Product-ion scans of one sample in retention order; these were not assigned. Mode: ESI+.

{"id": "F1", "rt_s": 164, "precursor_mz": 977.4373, "mzs": [659.2897, 659.7906, 660.2933, 977.4425], "intensities": [100, 3, 19, 74]}

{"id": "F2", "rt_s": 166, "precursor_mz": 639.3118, "mzs": [337.0249, 338.0283, 339.0296, 393.0879, 394.0914, 395.0930, 470.1221, 471.1249, 526.1851, 527.1876, 582.2482, 583.2513, 639.3142], "intensities": [2, 2, 1, 1, 2, 2, 1, 1, 5, 11, 10, 45, 100]}

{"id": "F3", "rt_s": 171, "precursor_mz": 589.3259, "mzs": [59.0619, 119.0844, 587.4135, 589.3297], "intensities": [34, 1, 2, 100]}

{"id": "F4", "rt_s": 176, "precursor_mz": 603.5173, "mzs": [287.2587, 321.1985, 321.2591, 323.2763, 325.2654, 543.3690, 543.3877, 546.3569, 557.4589, 562.2392, 603.5126], "intensities": [1, 1, 1, 26, 1, 3, 1, 1, 1, 5, 100]}

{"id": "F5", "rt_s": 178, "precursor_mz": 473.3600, "mzs": [59.0641, 88.1122, 111.0460, 294.3295, 437.3483, 473.3607], "intensities": [9, 1, 1, 2, 3, 100]}

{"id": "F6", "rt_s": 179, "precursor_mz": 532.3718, "mzs": [104.1071, 119.0852, 120.0887, 133.0640, 134.0673, 135.0788, 235.1491, 236.1516, 243.1027, 244.1074, 263.1284, 264.1324, 307.1193, 308.1203, 397.2007, 398.2051, 411.1813, 412.1844, 473.3019, 532.3763], "intensities": [2, 100, 37, 18, 6, 2, 3, 3, 2, 2, 4, 4, 5, 5, 6, 13, 4, 8, 28, 54]}

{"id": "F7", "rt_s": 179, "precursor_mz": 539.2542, "mzs": [104.1081, 105.1101, 107.0484, 117.0733, 131.0485, 131.0852, 133.0626, 141.0707, 144.0564, 145.0638, 159.0799, 175.0143, 184.0718, 185.0756, 231.0776, 253.1227, 479.1971, 483.1953, 521.3812, 522.4214, 539.2581], "intensities": [3, 1, 6, 1, 2, 5, 2, 1, 2, 2, 38, 8, 9, 3, 9, 5, 1, 17, 5, 1, 100]}

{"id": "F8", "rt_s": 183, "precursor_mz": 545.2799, "mzs": [119.0849, 131.0213, 133.0648, 165.0298, 183.0399, 229.0004, 321.2380, 321.2708, 361.0992, 379.1082, 435.1716, 485.3593, 485.3834, 486.2684, 527.4412, 527.4972, 545.2820], "intensities": [4, 3, 3, 4, 20, 31, 6, 2, 4, 8, 100, 2, 2, 8, 4, 6, 32]}

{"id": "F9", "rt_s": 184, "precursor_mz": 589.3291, "mzs": [59.0619, 59.0895, 119.0844, 531.2881, 589.3289], "intensities": [39, 1, 1, 1, 100]}

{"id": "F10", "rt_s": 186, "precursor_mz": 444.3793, "mzs": [59.0617, 184.0733, 309.2305, 310.2135, 323.2251, 324.2285, 341.2376, 342.2380, 345.2774, 360.2582, 363.2878, 377.3007, 381.3712, 383.2472, 384.2485, 384.2827, 409.3668, 427.3375, 427.3813, 444.3823], "intensities": [6, 5, 4, 11, 31, 100, 9, 29, 3, 3, 3, 3, 7, 7, 11, 11, 4, 4, 9, 17]}

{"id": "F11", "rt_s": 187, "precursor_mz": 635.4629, "mzs": [165.0301, 319.1895, 329.2424, 353.1928, 355.2146, 373.2261, 553.2576, 575.3019, 579.2751, 618.5099, 635.4705], "intensities": [1, 1, 22, 2, 6, 1, 2, 1, 1, 1, 100]}

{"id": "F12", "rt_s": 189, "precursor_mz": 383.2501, "mzs": [301.1406, 323.2253, 341.2366, 359.2466, 383.2543], "intensities": [4, 100, 30, 3, 22]}

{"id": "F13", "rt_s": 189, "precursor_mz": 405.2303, "mzs": [67.0555, 81.0687, 95.0849, 109.0993, 137.1338, 151.1517, 165.1666, 173.1298, 177.1272, 263.2779, 279.2310, 293.2444, 321.2786, 323.2269, 327.2855, 341.2361, 345.2169, 345.3009, 347.2239, 359.2510, 364.2537, 382.2701, 387.3212, 405.2281], "intensities": [2, 3, 3, 3, 2, 1, 1, 2, 2, 2, 3, 3, 2, 66, 3, 24, 6, 3, 1, 2, 3, 2, 3, 100]}

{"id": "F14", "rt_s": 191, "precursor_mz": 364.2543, "mzs": [57.0705, 149.0239, 253.2526, 254.2564, 255.2582, 323.2265, 327.2921, 328.2932, 329.2969, 341.2365, 347.3062, 359.2454, 364.2566], "intensities": [2, 2, 2, 4, 6, 100, 5, 3, 32, 36, 26, 2, 6]}

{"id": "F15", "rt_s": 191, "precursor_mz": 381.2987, "mzs": [95.0826, 102.1258, 119.0853, 121.0990, 123.1162, 135.1182, 137.1312, 191.1764, 279.2676, 307.2654, 323.2251, 341.2348, 345.3122, 345.3442, 349.2684, 349.3167, 363.2933, 363.3239, 363.3695, 381.2977], "intensities": [1, 1, 1, 2, 1, 1, 1, 1, 1, 1, 13, 3, 1, 2, 1, 1, 2, 5, 4, 100]}

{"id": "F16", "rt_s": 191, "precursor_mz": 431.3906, "mzs": [57.0704, 69.0688, 97.1011, 137.0936, 146.9793, 165.0896, 311.2946, 312.2975, 330.2443, 413.3458, 431.3890], "intensities": [2, 2, 2, 2, 2, 75, 2, 6, 2, 2, 100]}

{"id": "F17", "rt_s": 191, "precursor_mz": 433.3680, "mzs": [81.0710, 89.0591, 95.0864, 119.0868, 121.0438, 135.0829, 165.0884, 166.0936, 167.0702, 167.0938, 299.2510, 313.2669, 351.3111, 367.2822, 373.2884, 397.3360, 397.3607, 415.3593, 433.3672], "intensities": [1, 1, 1, 2, 1, 1, 3, 1, 1, 1, 1, 2, 3, 9, 14, 1, 2, 11, 100]}

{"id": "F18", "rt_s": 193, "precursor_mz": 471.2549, "mzs": [329.2440, 351.2347, 397.2166, 411.2477, 418.3701, 436.3854, 454.4011, 469.7447, 471.2574], "intensities": [1, 1, 1, 1, 1, 3, 1, 1, 100]}

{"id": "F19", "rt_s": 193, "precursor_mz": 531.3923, "mzs": [91.0532, 117.0684, 119.0854, 133.0638, 205.0889, 235.1484, 243.0989, 247.1333, 263.1255, 277.2141, 305.2490, 307.1181, 327.2277, 343.2948, 389.3311, 397.2027, 411.1801, 433.3340, 472.3076, 487.4198, 495.4164, 513.4305, 531.3891], "intensities": [3, 3, 100, 14, 2, 7, 5, 3, 8, 3, 3, 5, 3, 3, 2, 13, 8, 3, 2, 3, 5, 13, 70]}

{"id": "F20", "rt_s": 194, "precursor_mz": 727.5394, "mzs": [309.2108, 323.2271, 327.2214, 383.2476, 443.2693, 607.4988, 667.5209, 727.5427], "intensities": [12, 2, 4, 5, 16, 2, 100, 7]}

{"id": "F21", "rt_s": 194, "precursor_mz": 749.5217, "mzs": [391.2125, 405.2315, 437.2550, 465.2507, 615.4643, 629.4808, 633.4768, 689.5007, 707.5049, 749.5227], "intensities": [5, 5, 4, 27, 16, 33, 2, 100, 6, 73]}

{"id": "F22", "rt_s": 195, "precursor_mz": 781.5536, "mzs": [86.0995, 146.9791, 184.0747, 337.2063, 355.2174, 419.3149, 437.1899, 437.2095, 437.2933, 437.3305, 455.3080, 455.3411, 497.1881, 497.2275, 545.2620, 576.5128, 597.4990, 598.4793, 598.4951, 721.4414, 721.5676, 721.5850, 722.4783, 722.5474, 723.4354, 739.4597, 753.4305, 781.5557], "intensities": [1, 1, 2, 3, 1, 4, 4, 1, 2, 6, 1, 1, 1, 1, 1, 2, 4, 2, 6, 8, 4, 1, 6, 1, 1, 1, 2, 100]}

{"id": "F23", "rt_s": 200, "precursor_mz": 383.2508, "mzs": [81.0706, 301.1406, 309.2134, 323.2272, 323.2926, 341.2358, 359.2429, 364.2567, 365.3061, 383.2547], "intensities": [3, 34, 6, 100, 6, 37, 6, 2, 2, 35]}

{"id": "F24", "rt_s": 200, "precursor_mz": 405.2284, "mzs": [59.0661, 81.0697, 95.0876, 109.0996, 149.0251, 173.1337, 293.2490, 317.2462, 323.2234, 327.2856, 341.2397, 345.1749, 345.2181, 359.2559, 373.3184, 387.3621, 405.2288], "intensities": [4, 3, 5, 3, 1, 3, 2, 3, 17, 2, 6, 5, 1, 1, 5, 4, 100]}

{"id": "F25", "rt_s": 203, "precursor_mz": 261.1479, "mzs": [54.9870, 98.9750, 99.9787, 140.0011, 140.9609, 141.0048, 158.9971, 159.0325, 159.9995, 160.0356, 177.0078, 177.0421, 178.0450, 200.0596, 201.0277, 201.0617, 220.0926], "intensities": [2, 100, 22, 28, 4, 17, 7, 17, 8, 24, 2, 4, 3, 5, 4, 8, 2]}

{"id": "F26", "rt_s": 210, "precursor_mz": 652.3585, "mzs": [59.0619, 88.1124, 652.3538], "intensities": [1, 24, 100]}

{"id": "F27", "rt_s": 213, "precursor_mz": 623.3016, "mzs": [59.0608, 220.9684, 545.4775, 623.3032], "intensities": [12, 1, 12, 100]}

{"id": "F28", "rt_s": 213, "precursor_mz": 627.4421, "mzs": [59.0620, 88.1116, 301.1436, 351.2104, 567.1684, 567.3553, 567.3771, 587.2308, 595.4375, 609.4877, 627.4393], "intensities": [8, 1, 3, 3, 6, 3, 5, 4, 14, 2, 100]}

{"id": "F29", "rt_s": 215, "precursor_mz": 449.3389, "mzs": [59.0617, 153.1275, 279.2328, 305.2460, 431.3867, 449.3345], "intensities": [88, 2, 5, 5, 10, 100]}

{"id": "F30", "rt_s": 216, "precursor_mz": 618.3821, "mzs": [88.1123, 307.1229, 320.2237, 340.2584, 400.1454, 400.1580, 441.3232, 455.3389, 494.8050, 506.1988, 531.2729, 586.4612, 600.4594, 616.4731, 618.3796], "intensities": [29, 1, 1, 1, 1, 1, 3, 1, 1, 6, 1, 1, 1, 1, 100]}

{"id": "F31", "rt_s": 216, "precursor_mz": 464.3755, "mzs": [74.0976, 88.1126, 171.1373, 341.0217, 343.0162, 382.3012, 404.3224, 406.2658, 421.0016, 429.0912, 431.0880, 446.3424, 446.3679, 446.4034, 447.0941, 447.2841, 464.3773], "intensities": [70, 5, 7, 4, 4, 6, 2, 4, 2, 19, 3, 4, 5, 8, 2, 13, 100]}

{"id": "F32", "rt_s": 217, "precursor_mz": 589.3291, "mzs": [59.0614, 104.1067, 227.1254, 249.1680, 329.2578, 381.2297, 384.3112, 487.3686, 511.2175, 528.3557, 529.0372, 529.1735, 529.3148, 557.3774, 571.4694, 571.5287, 587.4435, 589.3278], "intensities": [23, 1, 1, 1, 1, 1, 1, 1, 1, 1, 1, 3, 1, 1, 9, 1, 1, 100]}

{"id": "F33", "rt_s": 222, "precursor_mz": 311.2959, "mzs": [55.0562, 67.0558, 69.0704, 109.0980, 137.0584, 153.1284, 208.9314, 227.1973, 255.2381, 275.2677, 293.2796, 294.1845, 311.2964], "intensities": [15, 10, 4, 5, 7, 11, 6, 9, 19, 15, 26, 26, 100]}

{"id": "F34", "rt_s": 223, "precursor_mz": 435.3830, "mzs": [88.1120, 109.1049, 151.1500, 173.1303, 184.0717, 193.1171, 267.2424, 305.1143, 337.2791, 362.1866, 375.2552, 399.3309, 417.3749, 435.3844], "intensities": [1, 1, 1, 1, 3, 1, 2, 2, 1, 2, 1, 1, 5, 100]}

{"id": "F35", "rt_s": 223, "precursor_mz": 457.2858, "mzs": [173.0405, 285.1685, 289.0988, 303.2313, 305.2453, 323.2263, 337.2408, 341.2343, 345.1607, 355.2501, 359.2430, 379.2511, 397.2639, 397.2949, 401.2266, 408.3630, 415.3020, 457.2860], "intensities": [5, 4, 3, 3, 2, 82, 12, 19, 8, 3, 5, 2, 17, 17, 22, 3, 5, 100]}

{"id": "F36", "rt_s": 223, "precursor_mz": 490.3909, "mzs": [83.0877, 100.1127, 149.0242, 318.1122, 323.2274, 391.2902, 454.3671, 455.3291, 472.4253, 490.3938], "intensities": [9, 43, 3, 5, 2, 7, 2, 22, 9, 100]}

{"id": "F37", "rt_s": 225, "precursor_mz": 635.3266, "mzs": [147.0741, 159.0766, 163.1111, 184.0734, 215.1420, 219.1735, 223.0509, 241.1943, 271.2040, 279.1135, 283.1087, 297.1213, 335.1784, 355.2123, 361.0971, 411.0724, 417.1559, 467.1380, 523.2006, 579.2288, 579.2650, 618.4412, 635.3271], "intensities": [1, 1, 4, 1, 1, 6, 2, 2, 2, 2, 1, 1, 2, 1, 3, 1, 1, 8, 18, 1, 23, 1, 100]}

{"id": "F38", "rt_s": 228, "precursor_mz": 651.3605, "mzs": [165.0308, 241.0611, 261.1110, 297.1239, 353.1882, 539.2335, 591.3640, 591.3741, 595.2960, 634.3131, 649.2509, 651.3593], "intensities": [2, 1, 1, 1, 10, 4, 1, 1, 11, 3, 1, 100]}

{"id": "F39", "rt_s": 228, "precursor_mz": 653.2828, "mzs": [219.1772, 255.0232, 262.9840, 273.0349, 279.1154, 297.1171, 329.0984, 353.0085, 353.1876, 385.1554, 409.0625, 413.2706, 468.1428, 485.0912, 524.2068, 533.4081, 541.1589, 580.2695, 593.3824, 593.4438, 594.3708, 595.4138, 597.2198, 597.3160, 621.4185, 636.2968, 636.3299, 653.2859], "intensities": [1, 1, 1, 1, 1, 1, 4, 1, 1, 2, 1, 4, 3, 1, 2, 1, 15, 1, 5, 1, 1, 1, 24, 2, 1, 4, 12, 100]}

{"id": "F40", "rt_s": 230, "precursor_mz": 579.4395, "mzs": [223.0510, 237.0666, 279.1136, 279.2291, 281.2448, 293.1295, 300.2024, 301.1408, 302.2210, 307.2646, 335.1758, 401.3417, 403.3589, 411.0801, 417.3693, 419.3485, 421.3669, 459.3789, 467.1376, 501.4584, 523.2004, 525.4675, 543.4781, 544.4791, 561.4866, 562.4921, 577.5710, 579.4387], "intensities": [1, 1, 1, 1, 1, 1, 1, 12, 1, 1, 1, 1, 1, 1, 1, 1, 1, 1, 3, 1, 3, 1, 3, 1, 16, 2, 1, 100]}

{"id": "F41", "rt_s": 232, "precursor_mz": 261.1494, "mzs": [98.9742, 99.9773, 140.0004, 141.0058, 159.0303, 160.0000, 160.0354, 177.0415, 201.0605], "intensities": [100, 18, 24, 16, 56, 26, 31, 14, 15]}

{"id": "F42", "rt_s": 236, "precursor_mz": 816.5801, "mzs": [184.0718, 185.0748, 633.4495, 676.4590, 757.4420, 780.5487, 798.5651, 813.9531, 816.5741], "intensities": [16, 1, 1, 1, 1, 1, 14, 1, 100]}

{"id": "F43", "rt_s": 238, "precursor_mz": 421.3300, "mzs": [69.0722, 85.1015, 107.0892, 135.1144, 139.1111, 139.1511, 153.0563, 155.1113, 172.9404, 184.0712, 184.0789, 198.9584, 256.9693, 256.9995, 257.0262, 262.9897, 263.2330, 275.0114, 300.9890, 314.0061, 326.0439, 338.9694, 360.9523, 361.2755, 389.3100, 403.3579, 421.3289], "intensities": [1, 1, 1, 2, 1, 1, 1, 1, 1, 3, 1, 1, 1, 4, 1, 1, 1, 4, 2, 2, 3, 5, 1, 1, 1, 3, 100]}

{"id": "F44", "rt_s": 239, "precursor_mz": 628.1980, "mzs": [149.0432, 207.0330, 223.0627, 241.0723, 266.9980, 281.0510, 285.0082, 297.0822, 341.0186, 355.0706, 359.0249, 371.1014, 429.0928, 438.3510, 445.1187, 593.1579, 611.1616, 611.3297, 628.1939], "intensities": [2, 5, 25, 3, 19, 22, 5, 6, 16, 93, 3, 100, 12, 4, 24, 9, 5, 2, 50]}

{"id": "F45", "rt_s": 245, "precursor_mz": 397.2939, "mzs": [119.0851, 147.1155, 149.0220, 151.0278, 155.0289, 173.0411, 276.9490, 285.1692, 303.1789, 397.2940], "intensities": [9, 5, 7, 4, 27, 69, 5, 45, 8, 100]}

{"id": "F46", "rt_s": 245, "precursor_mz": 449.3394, "mzs": [59.0619, 417.3341, 431.3906], "intensities": [100, 3, 3]}

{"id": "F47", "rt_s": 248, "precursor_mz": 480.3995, "mzs": [88.1120, 89.1168, 90.1166, 167.9910, 280.1999, 402.8970, 462.2495, 463.3851, 480.3935], "intensities": [51, 23, 4, 7, 2, 2, 7, 19, 100]}

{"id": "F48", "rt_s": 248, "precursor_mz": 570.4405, "mzs": [88.1195, 133.0648, 133.0854, 177.0896, 184.0695, 371.2254, 413.2683, 471.4587, 489.4696, 499.4560, 503.4469, 507.4805, 517.4567, 517.4744, 535.4715, 552.4247, 553.4760, 553.4916, 570.4400], "intensities": [3, 3, 3, 44, 1, 11, 3, 2, 10, 3, 2, 2, 7, 6, 8, 3, 2, 8, 100]}

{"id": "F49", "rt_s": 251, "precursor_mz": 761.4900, "mzs": [179.1055, 184.0720, 203.1409, 219.1732, 619.4078, 688.3980, 743.5427, 744.4596, 761.4855], "intensities": [5, 9, 2, 90, 2, 4, 8, 10, 100]}

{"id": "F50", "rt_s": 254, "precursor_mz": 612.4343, "mzs": [104.1065, 119.0850, 487.0584, 553.3637, 571.3975, 595.3223, 595.4896, 612.4365], "intensities": [2, 1, 1, 34, 39, 1, 2, 100]}

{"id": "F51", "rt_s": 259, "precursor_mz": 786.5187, "mzs": [59.0617, 184.0724, 486.2575, 617.3067, 701.4100, 768.5577, 784.1083, 786.5224], "intensities": [5, 44, 1, 3, 1, 33, 1, 100]}

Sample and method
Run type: pooled QC
Dataset: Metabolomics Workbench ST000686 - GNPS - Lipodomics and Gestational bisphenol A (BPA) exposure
